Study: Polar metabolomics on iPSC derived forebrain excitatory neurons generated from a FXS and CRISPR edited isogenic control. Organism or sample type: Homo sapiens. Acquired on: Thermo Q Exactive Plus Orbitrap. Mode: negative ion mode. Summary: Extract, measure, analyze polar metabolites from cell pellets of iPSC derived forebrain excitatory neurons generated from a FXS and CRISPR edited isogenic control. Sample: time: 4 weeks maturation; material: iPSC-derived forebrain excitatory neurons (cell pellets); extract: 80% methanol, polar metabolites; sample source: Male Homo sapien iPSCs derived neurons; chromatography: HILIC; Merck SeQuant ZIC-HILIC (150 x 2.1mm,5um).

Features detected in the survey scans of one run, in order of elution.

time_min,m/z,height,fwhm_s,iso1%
7.80,153.030,4.9e4,15,-
7.80,227.093,4.3e4,6,-
7.80,126.030,4.1e4,13,-
7.80,231.099,4.1e4,7,-
7.80,273.111,3.6e4,4,-
7.80,226.084,3.6e4,4,-
7.80,234.099,3.3e4,9,-
7.80,257.080,3.2e4,9,-
7.80,306.077,3.2e4,16,-
7.80,226.868,3.1e4,10,-
7.80,225.054,3.1e4,4,-
7.81,270.798,9.3e4,22,-
7.81,266.804,7.2e4,22,-
7.83,290.088,2.0e5,11,-
7.83,284.049,2.0e5,19,-
7.83,209.934,1.8e5,7,-
7.83,233.924,1.8e5,21,-
7.83,268.801,1.6e5,20,-
7.83,287.912,1.4e5,21,-
7.83,234.921,1.3e5,20,-
7.83,116.034,1.3e5,29,-
7.83,154.946,1.3e5,23,-
7.83,152.883,1.2e5,25,-
7.83,144.066,1.1e5,36,-
7.83,348.888,9.1e4,19,-
7.83,366.886,8.6e4,20,-
7.83,319.007,8.5e4,6,-
7.83,268.902,7.5e4,20,-
7.83,206.072,6.8e4,19,-
7.83,326.065,6.1e4,11,-
7.83,128.899,5.3e4,23,-
7.83,202.803,5.1e4,13,-
7.83,378.089,5.0e4,28,-
7.83,112.984,5.0e4,23,-
7.83,86.939,4.7e4,19,-
7.83,290.906,4.0e4,4,-
7.83,267.035,3.5e4,19,-
7.83,189.041,3.5e4,12,-
7.83,197.093,3.5e4,23,-
7.83,270.899,3.3e4,22,-
7.83,333.985,3.3e4,4,-
7.83,328.925,3.2e4,17,-
7.83,345.866,3.2e4,4,-
7.83,441.001,3.2e4,19,-
7.83,363.023,1.0e5,19,-
7.83,227.951,7.5e4,8,-
7.83,229.948,5.0e4,7,-
7.83,362.027,3.3e4,20,-
7.85,328.169,2.3e5,9,18
7.85,154.868,2.1e5,26,-
7.85,158.081,2.0e5,25,-
7.85,136.891,1.9e5,35,-
7.85,134.864,1.7e5,39,-
7.85,172.829,1.7e5,33,-
7.85,192.066,1.6e5,23,-
7.85,280.104,1.5e5,9,7
7.85,87.007,1.4e5,75,-
7.85,169.833,1.0e5,9,-
7.85,283.030,9.6e4,6,-
7.85,245.924,8.5e4,6,-
7.85,247.920,8.0e4,6,-
7.85,156.066,6.3e4,48,-
7.85,174.828,6.2e4,12,-
7.85,135.894,6.1e4,36,-
7.85,329.153,5.3e4,6,-
7.85,361.008,4.7e4,6,-
7.85,262.996,4.6e4,4,-
7.85,74.961,4.5e4,7,-
7.85,151.039,4.2e4,65,-
7.85,219.034,4.2e4,7,-
7.85,162.055,4.1e4,13,-
7.85,275.055,1.3e5,16,-
7.85,260.998,3.5e4,4,-
7.87,162.838,2.0e5,32,-
7.87,168.835,1.9e5,20,-
7.87,119.034,8.1e4,46,-
7.87,187.097,7.1e4,23,-
7.87,171.831,5.5e4,9,-
7.87,105.018,5.1e4,19,-
7.87,277.051,4.8e4,10,-
7.87,236.105,4.3e4,19,-
7.87,355.011,3.3e4,6,-
7.87,103.039,3.2e4,17,-
7.88,410.973,3.3e4,6,-
7.90,248.919,2.2e5,10,-
7.90,94.003,1.5e5,6,-
7.90,135.030,1.1e5,7,-
7.90,199.062,1.0e5,6,-
7.90,164.082,1.0e5,6,-
7.90,311.033,8.6e4,8,-
7.90,137.046,8.4e4,6,-
7.90,104.024,8.4e4,6,-
7.90,159.030,8.2e4,6,-
7.90,143.034,7.8e4,43,-
7.90,162.030,7.5e4,22,-
7.90,98.035,6.9e4,6,-
7.90,167.057,6.8e4,6,-
7.90,151.061,6.8e4,13,-
7.90,76.003,6.6e4,6,-
7.90,148.062,6.4e4,6,-
7.90,149.054,6.3e4,4,-
7.90,135.970,5.5e4,61,-
7.90,201.801,5.1e4,6,-
7.90,180.077,4.9e4,22,-
7.90,168.041,4.8e4,9,-
7.90,122.071,4.5e4,23,-
7.90,219.088,4.5e4,25,-
7.90,368.992,4.3e4,7,-
7.90,100.003,3.8e4,9,-
7.90,221.067,3.8e4,4,-
7.90,296.127,3.5e4,4,-
7.90,353.014,3.3e4,7,-
7.90,369.121,7.0e4,12,13
7.92,295.055,1.4e5,9,14
7.92,210.945,7.3e4,10,-
7.92,140.071,5.2e4,38,-
7.92,250.916,4.0e4,7,-
7.92,124.039,3.8e4,7,-
7.92,215.022,3.7e4,9,-
7.92,191.974,3.4e4,7,-
7.92,368.125,3.3e4,7,-
7.92,233.968,3.1e4,9,-
7.93,308.116,3.4e4,12,-
7.95,221.053,6.8e4,12,-
7.95,329.006,6.2e4,8,-
7.95,255.913,3.4e4,9,-
7.95,331.002,3.2e4,10,-
7.95,293.010,4.4e4,8,-
7.95,436.096,3.4e4,10,24
7.97,317.050,7.5e4,7,-
7.97,330.004,7.4e4,9,-
7.97,119.946,6.6e4,16,-
7.97,251.918,4.7e4,9,-
7.97,194.905,3.7e4,9,-
7.99,378.137,6.3e4,7,20
7.99,394.115,6.2e4,9,10
7.99,253.915,6.0e4,9,-
7.99,185.154,3.3e4,10,-
8.00,300.130,2.1e5,12,15
8.00,400.132,8.1e4,7,14
8.02,158.043,1.4e5,16,-
8.02,142.040,8.8e4,19,-
8.02,200.057,8.1e4,23,-
8.02,306.101,7.1e4,16,13
8.02,190.062,6.5e4,9,-
8.02,119.047,6.0e4,12,-
8.02,176.082,6.0e4,46,-
8.02,218.104,5.1e4,13,-
8.02,108.032,4.8e4,19,-
8.02,117.045,4.5e4,23,-
8.02,108.044,4.3e4,52,-
8.02,160.070,3.8e4,22,-
8.02,189.041,3.7e4,19,-
8.02,131.043,3.3e4,6,-
8.02,281.073,1.2e5,9,-
8.02,460.168,4.5e4,13,-
8.02,416.097,3.6e4,10,17
8.02,412.088,3.2e4,10,-
8.04,292.017,1.4e5,13,-
8.04,174.008,7.4e4,14,-
8.04,196.072,5.2e4,38,-
8.04,297.038,4.8e4,8,-
8.04,293.029,4.1e4,10,-
8.04,422.114,3.9e4,9,-
8.07,146.965,7.1e4,27,-
8.07,76.003,6.9e4,6,-
8.07,165.091,6.7e4,64,-
8.07,146.045,6.5e4,23,-
8.07,303.055,4.8e4,9,-
8.07,200.053,4.5e4,9,-
8.07,329.139,4.4e4,11,-
8.07,123.030,4.3e4,17,-
8.07,281.061,3.7e4,12,14
8.09,129.018,1.0e5,22,-
8.09,118.046,8.1e4,14,-
8.09,158.030,5.5e4,17,-
8.09,180.025,4.6e4,12,-
8.09,197.055,3.3e4,7,-
8.09,375.154,3.6e4,10,-
8.11,271.103,1.9e5,10,-
8.11,139.984,5.4e4,14,-
8.11,295.103,4.4e4,13,-
8.11,245.997,4.2e4,9,-
8.11,307.095,3.4e4,12,-
8.11,151.075,3.2e4,14,-
8.11,312.047,3.1e4,10,-
8.14,271.091,1.3e5,11,8
8.14,211.097,5.4e4,43,-
8.14,78.966,4.0e4,42,-
8.14,185.154,3.7e4,32,-
8.16,367.105,2.2e5,16,-
8.16,318.096,2.0e5,13,-
8.16,256.096,1.5e5,13,15
8.16,310.115,1.5e5,10,6
8.16,197.021,1.2e5,13,-
8.16,117.020,9.5e4,12,-
8.16,78.958,7.1e4,17,-
8.16,242.080,6.4e4,14,-
8.16,170.046,5.6e4,23,-
8.16,167.107,4.5e4,39,-
8.16,283.114,4.1e4,7,11
8.16,197.083,3.5e4,14,-
8.16,126.019,3.4e4,14,-
8.16,283.103,3.1e4,7,-
8.19,211.073,6.4e4,25,-
8.19,135.030,5.9e4,9,-
8.19,192.988,5.5e4,13,-
8.19,132.039,5.2e4,19,-
8.19,115.029,5.0e4,14,-
8.19,152.995,5.0e4,12,-
8.19,366.109,4.9e4,16,-
8.19,151.062,4.7e4,9,-
8.19,128.071,4.3e4,38,-
8.19,79.029,4.1e4,17,-
8.19,187.073,4.1e4,10,-
8.19,215.068,3.8e4,13,-
8.19,215.056,3.8e4,17,-
8.19,118.004,3.7e4,23,-
8.19,94.040,3.6e4,14,-
8.19,164.065,3.5e4,6,-
8.19,158.054,3.4e4,10,-
8.19,207.088,3.3e4,9,-
8.21,152.001,6.9e4,58,-
8.21,349.162,4.0e4,10,-
8.21,180.077,3.6e4,16,-
8.21,368.109,3.6e4,14,12
8.23,74.992,9.1e4,26,-
8.23,139.006,4.3e4,29,-
8.23,125.023,4.2e4,23,-
8.26,71.012,1.2e5,25,-
8.26,242.052,8.0e4,22,-
8.26,106.980,4.8e4,46,-
8.26,104.024,4.2e4,10,-
8.26,138.981,3.4e4,7,-
8.28,116.927,1.4e5,51,-
8.28,346.056,1.3e5,12,8
8.28,112.050,1.0e5,29,-
8.28,155.065,9.3e4,39,-
8.31,113.023,2.2e5,33,-
8.31,286.102,7.6e4,12,9
8.33,325.126,2.3e5,9,14
8.34,322.114,6.0e4,16,-
8.36,230.039,1.8e5,13,-
8.36,103.002,4.0e4,22,-
8.36,101.071,3.7e4,12,-
8.36,103.039,3.6e4,29,-
8.36,84.044,3.2e4,19,-
8.36,319.027,6.4e4,12,5
8.38,292.059,2.2e5,10,12
8.38,541.058,7.6e4,12,-
8.38,208.985,7.4e4,10,-
8.38,335.095,5.7e4,10,10
8.38,72.992,5.2e4,59,-
8.38,90.932,4.7e4,43,-
8.38,273.008,4.6e4,15,-
8.38,168.014,3.8e4,14,-
8.38,152.071,3.2e4,9,-
8.38,271.004,4.9e4,9,-
8.40,239.140,1.6e5,59,16
8.40,175.024,5.2e4,12,-
8.40,146.058,4.4e4,13,-
8.40,163.024,3.8e4,12,-
8.43,207.036,1.0e5,16,-
8.43,79.956,6.8e4,16,-
8.43,203.020,3.8e4,13,-
8.43,562.036,3.6e4,13,-
8.45,201.019,6.5e4,14,-
8.45,132.049,3.2e4,10,-
8.46,299.097,8.6e4,10,10
8.48,107.036,6.1e4,6,-
8.48,182.046,5.6e4,7,-
8.48,222.078,4.3e4,7,-
8.48,219.088,4.3e4,22,-
8.48,201.089,4.1e4,17,-
8.48,241.012,4.0e4,16,-
8.48,535.152,3.7e4,10,-
8.48,144.019,3.7e4,20,-
8.48,225.034,3.4e4,16,-
8.48,227.068,3.3e4,28,-
8.50,116.024,1.5e5,23,-
8.50,196.062,1.4e5,83,-
8.50,96.055,9.0e4,49,-
8.50,142.040,7.3e4,62,-
8.50,115.029,6.6e4,19,-
8.50,218.104,4.6e4,26,-
8.50,117.055,3.9e4,23,-
8.50,215.068,3.9e4,7,-
8.50,207.088,3.5e4,6,-
8.50,122.966,3.5e4,17,-
8.50,509.161,3.3e4,10,18
8.50,119.043,3.3e4,15,-
8.50,258.100,3.2e4,33,-
8.52,119.035,4.0e4,7,-
8.52,192.077,3.6e4,9,-
8.52,84.019,3.3e4,7,-
8.55,496.179,1.8e5,17,20
8.57,113.034,1.4e5,22,-
8.57,503.162,1.1e5,7,20
8.57,460.168,7.9e4,12,17
8.57,156.942,7.7e4,17,-
8.57,474.166,6.0e4,10,-
8.57,579.241,4.3e4,16,27
8.57,385.073,3.8e4,10,-
8.57,406.110,3.7e4,15,-
8.60,363.091,1.6e5,13,17
8.60,74.992,1.2e5,53,-
8.60,170.046,7.1e4,19,-
8.60,228.932,5.0e4,13,-
8.60,100.003,3.9e4,16,-
8.60,160.070,3.7e4,13,-
8.60,403.084,3.3e4,12,-
8.62,154.946,1.4e5,17,-
8.62,94.003,1.3e5,7,-
8.62,405.108,1.3e5,15,-
8.62,97.039,1.2e5,49,-
8.62,162.959,9.0e4,19,-
8.62,259.013,7.3e4,15,-
8.62,104.024,6.4e4,22,-
8.62,98.035,5.6e4,19,-
8.62,93.045,5.5e4,42,-
8.62,77.968,4.4e4,53,-
8.62,173.957,4.3e4,6,-
8.62,187.073,4.2e4,22,-
8.62,227.992,4.1e4,35,-
8.62,240.871,3.7e4,32,-
8.62,155.045,3.6e4,10,-
8.65,202.073,2.2e5,78,-
8.65,146.071,2.1e5,30,-
8.65,173.083,2.0e5,49,-
8.65,190.073,1.7e5,74,-
8.65,152.046,1.4e5,17,-
8.65,117.019,1.4e5,7,-
8.65,150.030,1.3e5,45,-
8.65,111.055,1.2e5,30,-
8.65,146.054,1.1e5,19,-
8.65,120.019,1.1e5,74,-
8.65,134.071,1.1e5,22,-
8.65,155.035,1.1e5,22,-
8.65,166.061,1.0e5,23,-
8.65,199.073,9.5e4,22,-
8.65,164.082,9.3e4,69,-
8.65,132.019,9.2e4,38,-
8.65,178.061,9.1e4,48,-
8.65,135.066,9.0e4,46,-
8.65,165.077,8.8e4,30,-
8.65,151.062,8.3e4,30,-
8.65,151.050,8.1e4,75,-
8.65,199.062,7.6e4,23,-
8.65,172.051,7.5e4,45,-
8.65,137.046,7.2e4,16,-
8.65,176.057,7.1e4,12,-
8.65,76.003,6.7e4,9,-
8.65,118.004,6.6e4,12,-
8.65,217.072,6.3e4,25,-
8.65,180.077,6.1e4,16,-
8.65,251.105,6.1e4,4,6
8.65,190.061,6.0e4,29,-
8.65,94.040,5.8e4,17,-
8.65,132.039,5.7e4,17,-
8.65,180.957,5.7e4,12,-
8.65,188.093,5.7e4,19,-
8.65,79.029,5.5e4,19,-
8.65,227.104,5.4e4,6,-
8.65,84.019,5.0e4,6,-
8.65,115.050,4.8e4,23,-
8.65,108.032,4.8e4,17,-
8.65,123.030,4.7e4,17,-
8.65,207.088,4.5e4,13,-
8.65,149.035,4.5e4,19,-
8.65,266.116,4.4e4,9,-
8.65,182.056,4.3e4,10,-
8.65,126.018,4.2e4,25,-
8.65,141.066,4.1e4,22,-
8.65,95.060,3.9e4,9,-
8.65,72.992,3.7e4,10,-
8.65,178.073,3.7e4,6,-
8.65,238.085,3.7e4,9,-
8.65,164.065,3.7e4,22,-
8.65,97.003,3.6e4,15,-
8.65,188.082,3.6e4,9,-
8.65,196.072,3.5e4,9,-
8.65,126.030,3.5e4,17,-
8.65,149.082,3.4e4,10,-
8.65,221.067,3.2e4,7,-
8.65,168.077,3.2e4,10,-
8.65,268.096,3.1e4,19,-
8.67,144.014,4.4e4,12,-
8.67,234.872,4.0e4,4,-
8.67,258.071,3.7e4,7,-
8.67,215.057,3.3e4,10,-
8.67,119.034,3.2e4,16,-
8.69,231.060,2.4e5,6,7
8.69,205.073,9.6e4,72,-
8.69,189.012,7.1e4,9,-
8.69,281.087,7.0e4,6,-
8.69,158.054,6.0e4,15,-
8.69,194.905,5.6e4,20,-
8.69,421.066,4.4e4,9,-
8.69,146.965,4.2e4,17,-
8.69,184.007,4.1e4,7,-
